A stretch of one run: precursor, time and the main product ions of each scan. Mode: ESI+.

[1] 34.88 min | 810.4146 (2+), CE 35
[665.8423]=243
[666.3437]=201
[679.8398]=719
[680.3417]=559
[680.8423]=199
[722.3845]=168
[736.3821]=999
[736.8826]=699
[737.3847]=250
[787.9052]=150
[1065.5232]=139
[1164.5913]=340
[1165.5957]=222
[1221.6127]=161

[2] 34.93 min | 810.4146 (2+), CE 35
[665.8421]=243
[666.3434]=194
[679.8399]=740
[680.3416]=559
[680.8422]=210
[722.3842]=177
[722.8861]=141
[736.3821]=999
[736.8825]=731
[737.3846]=261
[787.9051]=159
[1164.5912]=338
[1165.5956]=211
[1221.6133]=164

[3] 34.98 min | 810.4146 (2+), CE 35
[665.8424]=233
[666.3434]=199
[679.8400]=761
[680.3416]=555
[680.8423]=212
[722.3845]=183
[736.3822]=999
[736.8826]=676
[737.3845]=265
[787.9050]=154
[1065.5229]=155
[1164.5917]=358
[1165.5955]=227
[1221.6132]=169

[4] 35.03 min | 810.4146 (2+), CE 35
[665.8424]=221
[666.3433]=189
[679.8400]=707
[680.3417]=534
[680.8420]=197
[722.3843]=177
[736.3821]=999
[736.8826]=682
[737.3849]=225
[787.9049]=151
[1065.5232]=141
[1164.5916]=327
[1165.5957]=204
[1221.6130]=156

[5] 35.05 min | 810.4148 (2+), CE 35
[665.8425]=315
[666.3441]=240
[679.8403]=858
[680.3420]=657
[680.8423]=241
[722.3847]=207
[736.3824]=999
[736.8829]=787
[737.3849]=326
[1065.5233]=184
[1164.5919]=438
[1165.5963]=289
[1221.6136]=244
[1222.6182]=165

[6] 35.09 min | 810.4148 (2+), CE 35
[665.8419]=210
[666.3430]=175
[679.8397]=673
[680.3413]=518
[680.8422]=181
[722.3840]=162
[722.8863]=133
[736.3820]=999
[736.8824]=712
[737.3845]=248
[787.9048]=156
[1164.5914]=313
[1165.5957]=190
[1221.6124]=135

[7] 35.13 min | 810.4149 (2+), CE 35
[665.8428]=405
[666.3441]=310
[679.8405]=972
[680.3420]=780
[680.8425]=297
[722.3851]=241
[736.3828]=999
[736.8832]=832
[737.3849]=384
[1065.5238]=235
[1164.5922]=550
[1165.5963]=360
[1221.6141]=319
[1222.6183]=218

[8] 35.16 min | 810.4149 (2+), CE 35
[665.8423]=316
[666.3436]=237
[679.8400]=841
[680.3417]=627
[680.8423]=234
[722.3845]=196
[736.3822]=999
[736.8827]=779
[737.3847]=327
[1065.5231]=178
[1164.5918]=427
[1165.5957]=275
[1221.6135]=238
[1222.6184]=163

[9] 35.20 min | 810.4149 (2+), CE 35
[665.8425]=333
[666.3436]=255
[679.8401]=875
[680.3417]=673
[680.8422]=258
[722.3846]=212
[736.3824]=999
[736.8828]=809
[737.3845]=353
[1065.5231]=191
[1164.5917]=453
[1165.5961]=293
[1221.6133]=263
[1222.6179]=178

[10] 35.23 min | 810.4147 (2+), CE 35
[665.8422]=238
[666.3436]=188
[679.8398]=739
[680.3416]=564
[680.8424]=190
[722.3848]=191
[736.3821]=999
[736.8827]=739
[737.3845]=261
[787.9050]=155
[1065.5232]=155
[1164.5912]=342
[1165.5961]=227
[1221.6130]=163

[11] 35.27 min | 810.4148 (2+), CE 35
[665.8422]=268
[666.3435]=197
[679.8398]=771
[680.3414]=606
[680.8418]=219
[722.3843]=179
[722.8862]=158
[736.3821]=999
[736.8825]=714
[737.3845]=267
[1065.5228]=154
[1164.5913]=367
[1165.5959]=229
[1221.6132]=184

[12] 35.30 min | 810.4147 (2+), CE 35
[665.8422]=319
[666.3437]=233
[679.8399]=861
[680.3416]=651
[680.8420]=234
[722.3846]=203
[736.3821]=999
[736.8827]=773
[737.3845]=322
[1065.5226]=183
[1164.5913]=436
[1165.5958]=281
[1221.6130]=239
[1222.6174]=167

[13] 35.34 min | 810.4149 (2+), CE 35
[665.8426]=266
[666.3439]=208
[679.8403]=764
[680.3420]=590
[680.8425]=209
[722.3847]=195
[736.3826]=999
[736.8829]=693
[737.3853]=260
[787.9053]=160
[1065.5233]=159
[1164.5920]=373
[1165.5961]=235
[1221.6136]=190

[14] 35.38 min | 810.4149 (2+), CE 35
[665.8418]=205
[666.3434]=162
[679.8396]=692
[680.3414]=503
[680.8417]=191
[722.3836]=163
[736.3818]=999
[736.8826]=719
[737.3843]=260
[787.9041]=161
[1065.5226]=133
[1164.5912]=314
[1165.5952]=196
[1221.6122]=140

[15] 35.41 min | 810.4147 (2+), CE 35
[665.8424]=380
[666.3436]=270
[679.8400]=906
[680.3417]=716
[680.8422]=273
[722.3847]=216
[736.3824]=999
[736.8828]=805
[737.3846]=370
[1065.5234]=212
[1164.5916]=493
[1165.5959]=311
[1221.6135]=293
[1222.6177]=195

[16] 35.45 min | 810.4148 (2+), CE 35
[665.8423]=284
[666.3437]=215
[679.8401]=793
[680.3417]=613
[680.8423]=215
[722.3846]=186
[736.3823]=999
[736.8828]=732
[737.3847]=270
[1065.5233]=164
[1164.5917]=379
[1165.5958]=243
[1221.6130]=207
[1222.6184]=148

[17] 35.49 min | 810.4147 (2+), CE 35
[665.8425]=355
[666.3437]=261
[679.8400]=900
[680.3418]=712
[680.8421]=279
[722.3846]=213
[736.3823]=999
[736.8828]=821
[737.3845]=373
[1065.5236]=211
[1164.5913]=494
[1165.5958]=313
[1221.6134]=280
[1222.6179]=191

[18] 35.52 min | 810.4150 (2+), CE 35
[665.8422]=403
[666.3436]=289
[679.8400]=950
[680.3416]=788
[680.8420]=303
[722.3846]=237
[736.3822]=999
[736.8826]=848
[737.3843]=405
[1065.5232]=238
[1164.5913]=548
[1165.5957]=347
[1221.6130]=342
[1222.6178]=221

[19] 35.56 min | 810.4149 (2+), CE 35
[665.8430]=326
[666.3442]=248
[679.8407]=855
[680.3423]=686
[680.8428]=237
[722.3854]=201
[722.8870]=168
[736.3830]=999
[736.8834]=773
[737.3853]=338
[1065.5242]=186
[1164.5927]=435
[1165.5969]=282
[1221.6145]=241

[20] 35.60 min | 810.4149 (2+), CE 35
[665.8423]=360
[666.3437]=255
[679.8399]=903
[680.3418]=677
[680.8422]=250
[722.3848]=219
[736.3823]=999
[736.8828]=793
[737.3845]=357
[1065.5236]=202
[1164.5914]=467
[1165.5958]=312
[1221.6134]=275
[1222.6177]=183

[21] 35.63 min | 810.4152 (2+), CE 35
[665.8425]=291
[666.3439]=230
[679.8401]=797
[680.3419]=630
[680.8423]=235
[722.3846]=201
[722.8865]=159
[736.3824]=999
[736.8829]=749
[737.3849]=302
[1065.5240]=173
[1164.5918]=417
[1165.5966]=260
[1221.6135]=218

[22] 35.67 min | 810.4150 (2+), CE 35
[665.8419]=215
[666.3433]=163
[679.8397]=679
[680.3414]=528
[680.8422]=182
[722.3842]=172
[736.3819]=999
[736.8824]=702
[737.3845]=257
[787.9044]=159
[1065.5233]=141
[1164.5912]=322
[1165.5958]=199
[1221.6127]=141

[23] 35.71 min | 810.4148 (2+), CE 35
[665.8420]=213
[666.3432]=175
[679.8397]=694
[680.3415]=520
[680.8419]=187
[722.3846]=172
[736.3821]=999
[736.8825]=725
[737.3847]=256
[787.9055]=150
[1065.5229]=141
[1164.5912]=320
[1165.5953]=197
[1221.6124]=152

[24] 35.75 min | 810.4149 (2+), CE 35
[665.8423]=410
[666.3438]=313
[679.8400]=993
[680.3417]=782
[680.8422]=310
[722.3847]=242
[736.3823]=999
[736.8827]=838
[737.3845]=390
[1065.5229]=230
[1164.5914]=557
[1165.5957]=352
[1221.6133]=336
[1222.6178]=221

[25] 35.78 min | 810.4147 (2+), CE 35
[665.8421]=303
[666.3436]=225
[679.8399]=811
[680.3416]=626
[680.8420]=221
[722.3846]=194
[722.8865]=155
[736.3821]=999
[736.8827]=755
[737.3847]=312
[1065.5229]=174
[1164.5916]=410
[1165.5955]=266
[1221.6134]=218

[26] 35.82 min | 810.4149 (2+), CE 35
[665.8424]=238
[666.3435]=208
[679.8400]=729
[680.3416]=559
[680.8424]=212
[722.3848]=181
[736.3821]=999
[736.8827]=690
[737.3849]=241
[787.9049]=151
[1065.5236]=147
[1164.5919]=352
[1165.5956]=224
[1221.6138]=170

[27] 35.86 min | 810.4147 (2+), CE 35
[665.8436]=433
[666.3449]=314
[679.8413]=999
[680.3430]=781
[680.8434]=321
[722.3860]=255
[736.3836]=966
[736.8840]=815
[737.3859]=378
[1065.5251]=246
[1164.5935]=580
[1165.5980]=366
[1221.6155]=351
[1222.6200]=236

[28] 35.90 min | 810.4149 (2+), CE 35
[665.8421]=209
[666.3435]=157
[679.8397]=688
[680.3415]=554
[680.8422]=170
[722.3837]=174
[736.3820]=999
[736.8825]=762
[737.3846]=266
[787.9050]=153
[1065.5237]=130
[1164.5916]=312
[1165.5956]=194
[1221.6113]=139

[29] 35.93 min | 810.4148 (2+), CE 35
[665.8425]=462
[666.3436]=352
[679.8400]=999
[680.3416]=795
[680.8418]=318
[722.3846]=238
[736.3822]=792
[736.8827]=657
[737.3844]=307
[1065.5232]=275
[1164.5911]=629
[1165.5956]=400
[1221.6130]=423
[1222.6176]=277

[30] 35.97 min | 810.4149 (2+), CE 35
[665.8422]=229
[666.3433]=187
[679.8395]=700
[680.3413]=533
[680.8422]=171
[722.3842]=174
[722.8860]=145
[736.3818]=999
[736.8824]=701
[737.3842]=274
[787.9048]=162
[1164.5913]=327
[1165.5948]=201
[1221.6121]=140

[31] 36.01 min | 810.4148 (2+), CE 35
[665.8420]=301
[666.3433]=228
[679.8397]=797
[680.3413]=632
[680.8418]=235
[722.3841]=205
[722.8860]=161
[736.3819]=999
[736.8823]=743
[737.3843]=302
[1065.5228]=173
[1164.5912]=413
[1165.5953]=273
[1221.6124]=235

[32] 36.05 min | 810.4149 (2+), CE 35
[665.8421]=243
[666.3434]=212
[679.8397]=747
[680.3414]=585
[680.8420]=209
[722.3839]=183
[722.8859]=148
[736.3820]=999
[736.8824]=678
[737.3844]=259
[787.9044]=156
[1164.5912]=350
[1165.5953]=223
[1221.6128]=163

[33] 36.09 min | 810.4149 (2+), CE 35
[665.8417]=223
[666.3431]=175
[679.8395]=713
[680.3412]=520
[680.8419]=190
[722.3840]=171
[736.3818]=999
[736.8823]=659
[737.3842]=243
[787.9045]=156
[1065.5233]=139
[1164.5909]=324
[1165.5953]=208
[1221.6118]=151

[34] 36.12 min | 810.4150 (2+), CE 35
[665.8421]=411
[666.3436]=303
[679.8398]=972
[680.3414]=778
[680.8419]=298
[722.3842]=245
[736.3819]=999
[736.8824]=838
[737.3842]=393
[1065.5227]=234
[1164.5909]=545
[1165.5952]=359
[1221.6125]=334
[1222.6169]=217

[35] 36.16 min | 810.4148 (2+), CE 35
[665.8420]=209
[666.3433]=140
[679.8395]=655
[680.3416]=457
[680.8419]=171
[722.3837]=157
[736.3818]=999
[736.8824]=682
[737.3847]=238
[787.9041]=134
[788.4059]=133
[1164.5911]=283
[1165.5961]=184
[1221.6125]=130

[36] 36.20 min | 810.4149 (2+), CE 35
[665.8422]=454
[666.3435]=320
[679.8398]=999
[680.3414]=819
[680.8419]=314
[722.3845]=244
[736.3820]=947
[736.8823]=811
[737.3841]=377
[1065.5229]=254
[1164.5911]=589
[1165.5951]=385
[1221.6128]=380
[1222.6174]=244

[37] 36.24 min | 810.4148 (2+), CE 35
[665.8420]=391
[666.3433]=277
[679.8397]=935
[680.3413]=701
[680.8418]=291
[722.3842]=228
[736.3819]=999
[736.8823]=822
[737.3841]=378
[1065.5229]=221
[1164.5908]=522
[1165.5952]=326
[1221.6129]=300
[1222.6169]=200

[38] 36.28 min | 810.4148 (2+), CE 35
[665.8419]=337
[666.3431]=253
[679.8395]=871
[680.3412]=687
[680.8417]=256
[722.3843]=216
[722.8860]=181
[736.3818]=999
[736.8822]=782
[737.3842]=345
[1065.5222]=201
[1164.5907]=451
[1165.5952]=315
[1221.6125]=269

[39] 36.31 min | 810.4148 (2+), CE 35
[665.8420]=424
[666.3433]=324
[679.8397]=999
[680.3413]=791
[680.8415]=318
[722.3843]=254
[736.3818]=999
[736.8823]=831
[737.3841]=391
[1065.5223]=241
[1164.5908]=583
[1165.5950]=360
[1221.6127]=358
[1222.6171]=229

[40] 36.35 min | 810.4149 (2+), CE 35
[665.8418]=213
[666.3435]=172
[679.8396]=718
[680.3413]=538
[680.8421]=173
[722.3842]=152
[722.8866]=131
[736.3818]=999
[736.8823]=697
[737.3846]=264
[787.9044]=159
[1164.5908]=319
[1165.5945]=198
[1221.6128]=139

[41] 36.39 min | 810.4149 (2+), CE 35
[665.8420]=350
[666.3431]=266
[679.8397]=862
[680.3412]=705
[680.8417]=259
[722.3841]=216
[736.3818]=999
[736.8823]=818
[737.3841]=366
[1065.5227]=214
[1164.5909]=479
[1165.5955]=309
[1221.6128]=280
[1222.6169]=186

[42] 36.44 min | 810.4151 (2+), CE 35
[665.8422]=222
[666.3435]=160
[679.8397]=706
[680.3414]=538
[680.8422]=193
[722.3837]=172
[722.8853]=141
[736.3818]=999
[736.8824]=711
[737.3847]=253
[787.9048]=164
[1164.5909]=328
[1165.5951]=209
[1221.6130]=147

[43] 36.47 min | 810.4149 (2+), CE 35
[665.8419]=237
[666.3433]=190
[679.8395]=735
[680.3413]=542
[680.8417]=202
[722.3842]=178
[722.8857]=146
[736.3817]=999
[736.8822]=687
[737.3844]=235
[1065.5229]=152
[1164.5907]=360
[1165.5950]=219
[1221.6124]=167

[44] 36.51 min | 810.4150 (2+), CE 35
[665.8421]=207
[666.3434]=149
[679.8395]=676
[680.3414]=488
[680.8423]=173
[722.3842]=153
[722.8860]=144
[736.3818]=999
[736.8825]=737
[737.3845]=240
[787.9048]=158
[1164.5909]=297
[1165.5950]=192
[1221.6117]=132

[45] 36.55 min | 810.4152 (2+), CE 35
[665.8431]=232
[666.3444]=190
[679.8408]=691
[680.3425]=528
[680.8433]=180
[722.3852]=166
[722.8871]=142
[736.3832]=999
[736.8837]=684
[737.3858]=250
[787.9058]=157
[1164.5930]=328
[1165.5970]=197
[1221.6146]=144

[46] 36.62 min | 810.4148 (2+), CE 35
[665.8420]=264
[666.3433]=216
[679.8398]=789
[680.3414]=593
[680.8417]=220
[722.3840]=191
[736.3820]=999
[736.8823]=729
[737.3843]=283
[787.9045]=160
[1065.5227]=159
[1164.5913]=380
[1165.5955]=240
[1221.6125]=189

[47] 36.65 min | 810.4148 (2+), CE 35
[665.8420]=232
[666.3430]=174
[679.8396]=709
[680.3414]=508
[680.8417]=179
[722.3838]=164
[736.3818]=999
[736.8822]=699
[737.3845]=242
[787.9044]=162
[1065.5222]=138
[1164.5911]=335
[1165.5951]=211
[1221.6128]=151

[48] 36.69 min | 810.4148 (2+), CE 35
[665.8420]=334
[666.3432]=250
[679.8397]=861
[680.3412]=673
[680.8417]=256
[722.3840]=226
[736.3818]=999
[736.8823]=771
[737.3841]=353
[1065.5227]=202
[1164.5909]=475
[1165.5953]=304
[1221.6125]=278
[1222.6168]=183

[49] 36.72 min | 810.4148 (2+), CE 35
[665.8423]=194
[666.3428]=171
[679.8395]=693
[680.3413]=470
[680.8420]=154
[722.3842]=154
[722.8854]=126
[736.3817]=999
[736.8824]=682
[737.3846]=260
[787.9039]=159
[1164.5907]=307
[1165.5956]=175
[1221.6123]=138

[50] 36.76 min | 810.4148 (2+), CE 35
[665.8420]=200
[666.3434]=160
[679.8396]=670
[680.3412]=521
[680.8423]=161
[722.3839]=162
[736.3818]=999
[736.8824]=718
[737.3846]=268
[787.9048]=152
[1065.5231]=118
[1164.5908]=294
[1165.5950]=193
[1221.6123]=133

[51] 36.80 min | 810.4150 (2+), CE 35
[665.8420]=224
[666.3431]=182
[679.8396]=717
[680.3413]=520
[680.8422]=184
[722.3842]=176
[722.8852]=146
[736.3819]=999
[736.8823]=688
[737.3843]=267
[787.9045]=147
[1164.5908]=332
[1165.5950]=197
[1221.6128]=150

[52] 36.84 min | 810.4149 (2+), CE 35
[665.8420]=429
[666.3434]=321
[679.8397]=999
[680.3412]=809
[680.8417]=307
[722.3843]=245
[736.3819]=913
[736.8824]=764
[737.3840]=358
[1065.5226]=253
[1164.5907]=588
[1165.5951]=379
[1221.6125]=370
[1222.6169]=247

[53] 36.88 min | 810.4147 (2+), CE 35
[665.8420]=219
[666.3428]=171
[679.8396]=724
[680.3414]=561
[680.8419]=189
[722.3841]=161
[736.3818]=999
[736.8823]=689
[737.3846]=249
[787.9046]=159
[1065.5232]=135
[1164.5909]=325
[1165.5952]=213
[1221.6129]=150

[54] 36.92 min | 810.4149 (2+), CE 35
[665.8420]=215
[666.3435]=163
[679.8396]=689
[680.3413]=496
[680.8419]=176
[722.3842]=165
[722.8853]=140
[736.3818]=999
[736.8825]=700
[737.3845]=271
[787.9044]=151
[1164.5909]=307
[1165.5956]=189
[1221.6128]=141

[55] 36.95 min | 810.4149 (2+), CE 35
[665.8418]=308
[666.3433]=237
[679.8397]=804
[680.3413]=645
[680.8417]=228
[722.3843]=203
[722.8861]=165
[736.3818]=999
[736.8823]=748
[737.3842]=310
[1065.5226]=172
[1164.5908]=421
[1165.5955]=271
[1221.6129]=231

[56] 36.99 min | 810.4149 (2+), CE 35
[665.8420]=246
[666.3433]=197
[679.8397]=722
[680.3412]=560
[680.8417]=202
[722.3844]=166
[736.3818]=999
[736.8822]=684
[737.3843]=249
[787.9046]=146
[1065.5221]=146
[1164.5911]=346
[1165.5952]=232
[1221.6123]=179

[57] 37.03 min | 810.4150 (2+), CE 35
[665.8418]=380
[666.3431]=274
[679.8396]=919
[680.3413]=741
[680.8417]=275
[722.3842]=229
[736.3818]=999
[736.8823]=838
[737.3840]=370
[1065.5225]=215
[1164.5908]=503
[1165.5950]=340
[1221.6122]=299
[1222.6169]=195

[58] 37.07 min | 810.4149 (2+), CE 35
[665.8421]=371
[666.3433]=278
[679.8397]=919
[680.3412]=729
[680.8417]=273
[722.3843]=234
[736.3819]=999
[736.8823]=820
[737.3842]=369
[1065.5229]=217
[1164.5909]=506
[1165.5951]=324
[1221.6125]=298
[1222.6169]=194

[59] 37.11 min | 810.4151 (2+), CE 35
[665.8420]=321
[666.3432]=244
[679.8396]=840
[680.3413]=651
[680.8419]=239
[722.3842]=202
[722.8864]=169
[736.3818]=999
[736.8822]=794
[737.3840]=316
[1065.5225]=180
[1164.5908]=430
[1165.5953]=278
[1221.6125]=236

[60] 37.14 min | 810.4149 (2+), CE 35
[665.8419]=362
[666.3434]=256
[679.8397]=926
[680.3413]=726
[680.8417]=276
[722.3840]=229
[736.3819]=999
[736.8823]=813
[737.3843]=363
[1065.5228]=205
[1164.5909]=477
[1165.5951]=305
[1221.6123]=286
[1222.6168]=189

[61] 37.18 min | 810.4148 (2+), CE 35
[665.8422]=196
[666.3429]=169
[679.8396]=665
[680.3412]=491
[680.8415]=160
[722.3835]=151
[736.3818]=999
[736.8823]=697
[737.3845]=266
[787.9041]=159
[1065.5228]=124
[1164.5907]=293
[1165.5953]=187
[1221.6116]=125

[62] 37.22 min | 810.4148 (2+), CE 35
[665.8419]=377
[666.3433]=267
[679.8395]=910
[680.3412]=702
[680.8417]=275
[722.3840]=233
[736.3818]=999
[736.8822]=809
[737.3841]=361
[1065.5226]=208
[1164.5907]=488
[1165.5950]=314
[1221.6125]=294
[1222.6166]=197

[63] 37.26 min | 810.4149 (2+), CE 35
[665.8419]=356
[666.3432]=245
[679.8397]=872
[680.3414]=693
[680.8417]=249
[722.3840]=212
[736.3819]=999
[736.8823]=799
[737.3842]=355
[1065.5227]=200
[1164.5907]=462
[1165.5950]=290
[1221.6125]=270
[1222.6172]=178

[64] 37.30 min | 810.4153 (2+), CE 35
[665.8420]=247
[666.3430]=218
[679.8395]=774
[680.3413]=588
[680.8419]=218
[722.3842]=185
[722.8863]=149
[736.3818]=999
[736.8823]=694
[737.3843]=279
[1065.5228]=157
[1164.5911]=378
[1165.5957]=236
[1221.6123]=197

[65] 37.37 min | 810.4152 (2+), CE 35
[665.8417]=201
[666.3436]=151
[679.8395]=636
[680.3414]=500
[680.8423]=168
[722.3839]=146
[736.3817]=999
[736.8823]=691
[737.3844]=250
[787.9052]=144
[1065.5216]=130
[1164.5909]=308
[1165.5951]=181
[1221.6121]=134

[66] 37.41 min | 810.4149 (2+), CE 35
[665.8419]=238
[666.3433]=185
[679.8396]=725
[680.3413]=558
[680.8418]=202
[722.3843]=181
[736.3818]=999
[736.8824]=701
[737.3843]=251
[787.9045]=140
[1065.5228]=146
[1164.5911]=342
[1165.5947]=214
[1221.6130]=162

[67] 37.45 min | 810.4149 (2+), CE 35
[665.8420]=284
[666.3433]=233
[679.8396]=802
[680.3413]=625
[680.8417]=223
[722.3842]=185
[722.8861]=161
[736.3819]=999
[736.8823]=745
[737.3842]=283
[1065.5228]=177
[1164.5908]=395
[1165.5952]=251
[1221.6124]=221

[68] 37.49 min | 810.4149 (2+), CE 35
[665.8421]=501
[666.3434]=365
[679.8396]=999
[680.3412]=822
[680.8416]=337
[722.3845]=250
[736.3818]=810
[736.8823]=661
[737.3840]=309
[1065.5227]=291
[1164.5905]=679
[1165.5950]=424
[1221.6124]=450
[1222.6166]=306

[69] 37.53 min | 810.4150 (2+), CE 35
[665.8420]=206
[666.3439]=147
[679.8398]=660
[680.3413]=471
[680.8419]=157
[722.3839]=153
[736.3818]=999
[736.8824]=703
[737.3846]=258
[787.9043]=155
[1065.5227]=132
[1164.5909]=287
[1165.5962]=179
[1221.6135]=127

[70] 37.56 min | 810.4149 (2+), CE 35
[665.8417]=215
[666.3427]=170
[679.8395]=689
[680.3414]=522
[680.8417]=187
[722.3840]=164
[722.8857]=143
[736.3818]=999
[736.8823]=712
[737.3843]=250
[787.9044]=155
[1164.5911]=319
[1165.5952]=202
[1221.6127]=148

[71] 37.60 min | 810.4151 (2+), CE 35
[665.8418]=250
[666.3434]=203
[679.8396]=759
[680.3412]=584
[680.8417]=212
[722.3840]=180
[736.3818]=999
[736.8821]=714
[737.3842]=267
[787.9043]=161
[1065.5221]=165
[1164.5909]=358
[1165.5948]=229
[1221.6129]=180

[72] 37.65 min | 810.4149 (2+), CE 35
[665.8419]=201
[666.3428]=161
[679.8396]=668
[680.3413]=498
[680.8421]=169
[722.3846]=167
[736.3818]=999
[736.8824]=697
[737.3844]=241
[787.9044]=150
[1065.5221]=122
[1164.5909]=314
[1165.5948]=195
[1221.6134]=137

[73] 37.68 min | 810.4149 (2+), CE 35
[665.8418]=238
[666.3433]=202
[679.8395]=734
[680.3412]=564
[680.8419]=208
[722.3841]=171
[722.8859]=146
[736.3818]=999
[736.8822]=701
[737.3840]=246
[787.9047]=161
[1164.5907]=346
[1165.5952]=221
[1221.6127]=164

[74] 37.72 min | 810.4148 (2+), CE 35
[665.8418]=232
[666.3431]=206
[679.8396]=726
[680.3415]=550
[680.8419]=203
[722.3840]=173
[722.8859]=142
[736.3818]=999
[736.8823]=707
[737.3843]=241
[787.9043]=165
[1164.5908]=344
[1165.5950]=218
[1221.6124]=169

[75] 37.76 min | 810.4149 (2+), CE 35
[665.8421]=330
[666.3433]=235
[679.8397]=856
[680.3415]=669
[680.8420]=240
[722.3842]=196
[736.3820]=999
[736.8824]=791
[737.3844]=327
[1065.5225]=190
[1164.5911]=443
[1165.5953]=287
[1221.6129]=252
[1222.6174]=172

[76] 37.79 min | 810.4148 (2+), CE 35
[665.8420]=345
[666.3432]=259
[679.8397]=883
[680.3413]=698
[680.8417]=261
[722.3842]=221
[736.3819]=999
[736.8823]=826
[737.3840]=360
[1065.5228]=203
[1164.5908]=479
[1165.5951]=306
[1221.6125]=274
[1222.6171]=186

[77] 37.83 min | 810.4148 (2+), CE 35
[665.8420]=330
[666.3432]=248
[679.8397]=862
[680.3413]=654
[680.8418]=248
[722.3842]=206
[736.3818]=999
[736.8823]=782
[737.3842]=353
[1065.5229]=190
[1164.5909]=457
[1165.5953]=288
[1221.6127]=253
[1222.6163]=178

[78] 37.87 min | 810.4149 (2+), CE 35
[665.8419]=200
[666.3434]=158
[679.8397]=656
[680.3414]=501
[680.8418]=168
[722.3838]=153
[736.3818]=999
[736.8824]=699
[737.3845]=244
[787.9046]=156
[1065.5222]=127
[1164.5912]=308
[1165.5956]=189
[1221.6127]=134

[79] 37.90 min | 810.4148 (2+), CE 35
[665.8419]=222
[666.3433]=168
[679.8395]=713
[680.3413]=554
[680.8419]=196
[722.3840]=167
[722.8864]=134
[736.3818]=999
[736.8824]=700
[737.3845]=252
[787.9043]=157
[1164.5911]=324
[1165.5950]=197
[1221.6124]=145

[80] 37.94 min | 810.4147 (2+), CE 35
[665.8419]=222
[666.3433]=169
[679.8395]=696
[680.3413]=524
[680.8419]=187
[722.3843]=156
[722.8855]=144
[736.3817]=999
[736.8824]=691
[737.3846]=250
[787.9042]=144
[1065.5227]=136
[1164.5908]=315
[1165.5955]=206

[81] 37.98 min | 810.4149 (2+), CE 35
[665.8422]=438
[666.3434]=326
[679.8397]=999
[680.3414]=796
[680.8418]=324
[722.3842]=254
[736.3820]=923
[736.8824]=761
[737.3841]=364
[1065.5229]=251
[1164.5907]=599
[1165.5951]=384
[1221.6128]=363
[1222.6174]=247

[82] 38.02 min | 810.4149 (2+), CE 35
[665.8420]=283
[666.3434]=229
[679.8397]=795
[680.3414]=616
[680.8419]=222
[722.3842]=192
[722.8861]=156
[736.3819]=999
[736.8823]=725
[737.3843]=298
[1065.5227]=171
[1164.5909]=401
[1165.5952]=253
[1221.6125]=212

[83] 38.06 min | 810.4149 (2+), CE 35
[665.8419]=257
[666.3430]=199
[679.8395]=732
[680.3412]=561
[680.8418]=205
[722.3840]=177
[736.3817]=999
[736.8823]=676
[737.3842]=257
[787.9044]=151
[1065.5223]=144
[1164.5906]=340
[1165.5947]=222
[1221.6130]=179

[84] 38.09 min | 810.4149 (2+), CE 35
[665.8418]=228
[666.3431]=181
[679.8396]=701
[680.3414]=538
[680.8417]=189
[722.3840]=166
[736.3818]=999
[736.8824]=687
[737.3843]=250
[787.9048]=158
[1065.5221]=140
[1164.5909]=336
[1165.5952]=215
[1221.6125]=148

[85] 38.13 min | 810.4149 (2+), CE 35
[665.8421]=406
[666.3434]=310
[679.8397]=993
[680.3414]=786
[680.8418]=298
[722.3843]=248
[736.3820]=999
[736.8824]=846
[737.3842]=389
[1065.5227]=238
[1164.5909]=557
[1165.5952]=355
[1221.6129]=337
[1222.6171]=220

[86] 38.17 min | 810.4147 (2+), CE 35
[665.8419]=309
[666.3431]=227
[679.8396]=811
[680.3412]=657
[680.8417]=239
[722.3839]=201
[736.3817]=999
[736.8821]=754
[737.3842]=310
[1065.5222]=172
[1164.5907]=410
[1165.5947]=260
[1221.6124]=221
[1222.6167]=157

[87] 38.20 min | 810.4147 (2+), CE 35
[665.8422]=218
[666.3436]=163
[679.8395]=661
[680.3416]=518
[680.8419]=169
[722.3838]=159
[736.3818]=999
[736.8824]=664
[737.3843]=245
[787.9043]=145
[1065.5228]=135
[1164.5908]=310
[1165.5950]=190
[1221.6128]=145

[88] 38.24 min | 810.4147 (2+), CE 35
[665.8420]=371
[666.3433]=261
[679.8397]=891
[680.3414]=717
[680.8416]=271
[722.3840]=222
[736.3819]=999
[736.8823]=797
[737.3842]=359
[1065.5229]=211
[1164.5908]=500
[1165.5951]=319
[1221.6129]=298
[1222.6168]=197

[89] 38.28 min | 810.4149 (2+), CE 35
[665.8420]=244
[666.3433]=202
[679.8397]=726
[680.3414]=590
[680.8418]=211
[722.3839]=186
[736.3818]=999
[736.8823]=687
[737.3843]=273
[787.9043]=160
[1065.5223]=153
[1164.5909]=360
[1165.5953]=234
[1221.6124]=174

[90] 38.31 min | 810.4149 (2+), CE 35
[665.8417]=206
[666.3428]=171
[679.8395]=665
[680.3411]=506
[680.8422]=174
[722.3839]=141
[736.3817]=999
[736.8822]=654
[737.3844]=269
[787.9046]=155
[1065.5223]=130
[1164.5908]=307
[1165.5956]=190
[1221.6116]=138

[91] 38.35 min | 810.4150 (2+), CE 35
[665.8420]=230
[666.3433]=183
[679.8397]=681
[680.3413]=547
[680.8420]=197
[722.3840]=168
[736.3818]=999
[736.8823]=675
[737.3844]=270
[787.9049]=145
[1065.5221]=145
[1164.5907]=330
[1165.5956]=207
[1221.6134]=159

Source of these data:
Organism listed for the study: Chlamydomonas reinhardtii
Mass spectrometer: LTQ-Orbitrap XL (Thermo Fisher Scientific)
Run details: organism: Chlamydomonas reinhardtii; strain: C-9
Data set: Chlamydomonas reinhardtii metabolite analysis
